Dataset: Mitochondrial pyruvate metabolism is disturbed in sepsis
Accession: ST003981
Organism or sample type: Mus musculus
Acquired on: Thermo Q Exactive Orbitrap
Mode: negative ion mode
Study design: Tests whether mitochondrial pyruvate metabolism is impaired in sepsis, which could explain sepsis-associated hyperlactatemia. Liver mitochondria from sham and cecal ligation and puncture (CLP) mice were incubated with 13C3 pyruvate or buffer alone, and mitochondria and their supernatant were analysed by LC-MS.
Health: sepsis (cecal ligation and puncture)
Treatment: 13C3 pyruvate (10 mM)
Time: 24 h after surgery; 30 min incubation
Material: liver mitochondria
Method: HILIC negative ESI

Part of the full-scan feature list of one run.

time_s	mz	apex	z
1772	200.173	7.3e5	-
1772	414.332	5.5e5	-
1773	130.944	1.5e7	-
1773	536.406	5.8e5	-
1773	257.211	4.9e5	-
1773	366.263	7.2e5	-
1774	341.125	1.7e6	-
1774	595.288	2.8e6	1
1774	449.300	1.8e6	1
1774	358.277	7.4e5	-
1774	451.353	6.2e5	-
1775	485.278	1.1e7	1
1775	337.284	1.5e6	-
1775	443.247	6.7e5	-
1775	380.326	4.8e5	-
1775	213.185	2.2e6	1
1776	130.944	1.5e7	-
1776	384.219	1.2e6	-
1777	297.278	5.0e5	-
1777	237.185	1.3e6	-
1778	529.304	4.5e6	1
1778	568.268	2.3e6	1
1778	295.201	1.4e6	-
1779	544.267	1.8e6	1
1779	320.305	1.0e6	1
1779	321.241	9.7e5	1
1779	421.305	9.5e5	-
1780	352.247	1.6e6	1
1780	430.327	1.1e6	1
1781	573.331	2.5e6	1
1781	578.490	7.1e5	-
1781	555.272	8.5e6	1
1781	531.272	2.2e6	1
1782	324.252	9.4e5	1
1782	272.222	2.7e6	-
1782	617.357	1.3e6	1
1782	479.384	6.8e5	-
1782	405.310	5.0e5	-
1783	340.247	1.6e6	1
1783	168.175	7.9e5	-
1783	439.316	9.6e5	1
1783	269.186	5.3e5	-
1784	362.252	2.0e6	1
1784	455.263	1.3e6	1
1784	99.009	8.3e5	-
1784	661.382	8.1e5	1
1784	262.180	6.5e5	-
1785	205.159	5.0e6	1
1785	503.264	1.2e6	1
1785	408.219	7.9e5	-
1785	386.235	4.9e5	-
1785	165.040	5.9e5	-
1787	100.933	1.1e7	-
1787	360.227	6.9e5	-
1788	379.294	8.1e5	-
1789	453.284	1.3e6	1
1789	391.253	5.6e5	-
1789	413.300	1.2e7	1
1789	389.255	1.4e6	-
1790	453.332	1.6e6	1
1790	99.009	7.0e5	-
1790	343.225	5.4e5	-
1790	479.264	9.4e5	-
1790	331.202	4.9e5	-
1791	250.188	9.3e5	-
1792	399.285	9.0e5	-
1792	465.285	5.0e5	-
1792	330.226	1.1e6	-
1792	192.139	5.1e5	-
1793	249.185	5.6e6	-
1793	139.076	1.8e6	-
1793	414.284	8.1e5	-
1793	320.198	7.9e5	-
1793	463.147	5.8e5	-
1793	347.268	4.8e5	-
1794	462.150	8.4e5	-
1795	301.058	4.8e5	-
1796	99.008	7.4e5	-
1797	108.996	2.2e6	-
1797	433.306	1.7e6	-
1797	621.304	1.2e6	1
1797	227.212	6.1e5	-
1798	297.253	5.6e5	-
1798	401.129	2.4e6	-
1798	437.106	1.2e6	-
1798	485.358	1.2e6	1
1798	818.502	7.6e5	-
1798	99.009	6.7e5	-
1798	439.103	5.7e5	-
1799	296.221	2.5e6	-
1799	397.305	1.6e6	1
1800	337.203	1.1e7	1
1800	461.150	4.5e6	-
1800	533.288	8.0e5	-
1800	362.235	7.0e5	-
1800	550.458	6.0e5	-
1801	817.499	1.4e6	-
1802	571.288	5.8e6	1
1802	467.348	1.3e6	-
1802	441.284	1.2e6	-
1802	407.326	8.4e5	-
1802	271.226	1.2e7	-
1802	299.257	1.8e6	-
1803	483.343	9.0e5	-
1803	542.453	5.4e5	-
1804	342.262	1.2e6	-
1805	557.288	8.2e5	-
1806	380.278	5.5e6	1
1806	272.230	2.1e6	-
1806	386.235	1.8e6	1
1806	496.267	1.5e6	1
1807	505.300	1.2e6	1
1807	284.221	9.9e6	1
1807	434.235	7.7e6	1
1807	269.186	4.8e5	-
1808	531.317	5.2e5	-
1809	345.241	6.1e6	1
1809	483.272	2.8e6	1
1809	424.305	4.9e5	-
1809	509.288	1.4e7	1
1809	299.232	3.6e6	-
1809	376.268	1.7e6	-
1809	458.235	1.3e6	1
1809	429.295	1.2e6	-
1809	99.009	7.4e5	-
1810	369.274	2.5e6	1
1810	368.278	9.2e5	-
1811	377.271	9.9e5	-
1811	322.245	6.5e5	-
1811	381.229	8.1e6	1
1812	339.197	1.0e7	1
1812	351.252	1.3e6	1
1812	653.300	5.1e5	-
1812	321.241	2.9e6	-
1812	424.341	9.9e5	-
1812	405.310	5.7e5	-
1813	142.123	3.8e6	-
1813	386.289	1.1e6	1
1813	405.285	1.0e6	-
1813	99.009	7.1e5	-
1813	388.251	6.7e5	-
1813	378.257	5.5e5	-
1813	300.235	5.4e5	-
1814	597.304	2.6e6	1
1815	354.262	1.5e7	1
1815	457.280	5.2e5	-
1815	393.310	1.8e6	1
1816	436.251	5.1e5	-
1816	425.256	4.8e6	1
1817	376.260	1.8e6	-
1817	197.154	1.6e6	1
1817	431.367	5.3e5	-
1817	559.304	1.1e6	1
1818	275.200	1.8e6	1
1819	431.311	1.1e6	1
1819	345.192	5.0e5	-
1819	212.069	5.0e5	-
1820	430.364	2.0e6	-
1820	370.342	6.4e5	-
1820	384.252	5.1e5	-
1820	418.306	5.1e5	-
1820	469.283	2.4e6	1
1820	769.500	7.6e5	-
1820	299.200	6.2e5	-
1820	478.328	6.1e5	-
1822	196.170	1.8e6	1
1822	114.092	1.8e6	-
1822	393.283	8.7e5	-
1822	99.009	7.6e5	-
1822	487.353	5.1e5	-
1823	304.226	8.6e5	-
1823	513.309	1.2e6	1
1823	361.185	5.7e5	-
1824	496.411	1.5e6	1
1824	404.303	6.7e5	-
1824	441.368	5.2e5	-
1824	393.292	5.1e5	-
1824	426.368	4.8e5	-
1824	621.400	9.7e5	1
1824	585.304	5.2e5	-
1826	346.248	1.9e6	1
1826	321.208	1.2e6	1
1827	368.326	2.1e6	-
1827	353.315	5.7e5	-
1827	557.336	5.3e5	-
1827	415.316	1.3e7	1
1827	428.348	3.9e6	1
1827	239.201	1.9e6	-
1827	416.300	1.4e6	1
1827	401.300	1.3e6	1
1827	406.269	1.2e6	1
1827	139.076	8.2e5	-
1827	423.329	5.8e5	-
1828	428.320	1.2e6	-
1828	413.337	1.2e6	1
1829	272.222	7.0e5	-
1829	99.009	6.9e5	-
1830	427.316	5.0e6	-
1830	443.300	2.0e6	-
1830	403.272	1.2e6	1
